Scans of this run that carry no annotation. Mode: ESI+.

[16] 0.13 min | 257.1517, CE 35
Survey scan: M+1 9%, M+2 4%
212.0946 100

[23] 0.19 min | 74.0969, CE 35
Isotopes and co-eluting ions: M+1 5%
74.0970 100
74.0606 3
74.1159 1

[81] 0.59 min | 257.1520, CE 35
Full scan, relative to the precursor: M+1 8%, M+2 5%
212.0945 100
194.1363 3

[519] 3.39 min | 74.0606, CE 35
54.7047 100
66.1914 96

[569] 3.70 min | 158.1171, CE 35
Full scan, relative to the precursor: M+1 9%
158.1172 100
158.1389 2
158.0657 1
158.0888 1
158.1443 1
158.1626 1
158.1775 1
158.1531 1

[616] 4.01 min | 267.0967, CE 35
136.0616 100
91.2836 18
228.9835 17
101.6829 14
71.2550 13
80.7057 13
54.8600 13
65.4612 12

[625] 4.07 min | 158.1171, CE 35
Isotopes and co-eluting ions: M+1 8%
158.1172 100
158.0624 1
158.0901 1
158.1381 1
158.1642 1

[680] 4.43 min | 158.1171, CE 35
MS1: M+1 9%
158.1172 100
158.1670 1
158.0599 1
158.0952 1
158.0820 1
158.1525 1
158.1380 1

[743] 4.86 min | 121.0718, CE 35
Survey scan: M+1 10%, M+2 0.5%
61.0403 100

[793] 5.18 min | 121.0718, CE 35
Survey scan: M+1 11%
62.0434 100
114.3205 95
55.2278 95
50.2397 83
71.8677 81
62.6176 81

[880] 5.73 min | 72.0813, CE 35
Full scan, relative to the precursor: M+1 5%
72.0813 100
57.0580 26
55.0550 6
56.0503 4
53.0392 3

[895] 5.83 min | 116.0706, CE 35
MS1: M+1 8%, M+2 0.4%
70.0657 100
116.0706 45

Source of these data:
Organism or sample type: Mus musculus
Mass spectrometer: Thermo Q Exactive Orbitrap
Preparation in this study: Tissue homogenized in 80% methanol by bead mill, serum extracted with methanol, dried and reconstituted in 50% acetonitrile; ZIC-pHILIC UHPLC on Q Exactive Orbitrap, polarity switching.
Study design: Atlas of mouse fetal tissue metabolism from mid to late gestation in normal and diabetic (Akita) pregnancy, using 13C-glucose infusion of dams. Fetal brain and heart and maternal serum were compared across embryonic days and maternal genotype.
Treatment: 13C-glucose infusion of dam for 3 hours
Genotype: wild type dam
Time: embryonic day 15
Health: normal pregnancy (euglycemic)
Material: maternal serum
Dataset: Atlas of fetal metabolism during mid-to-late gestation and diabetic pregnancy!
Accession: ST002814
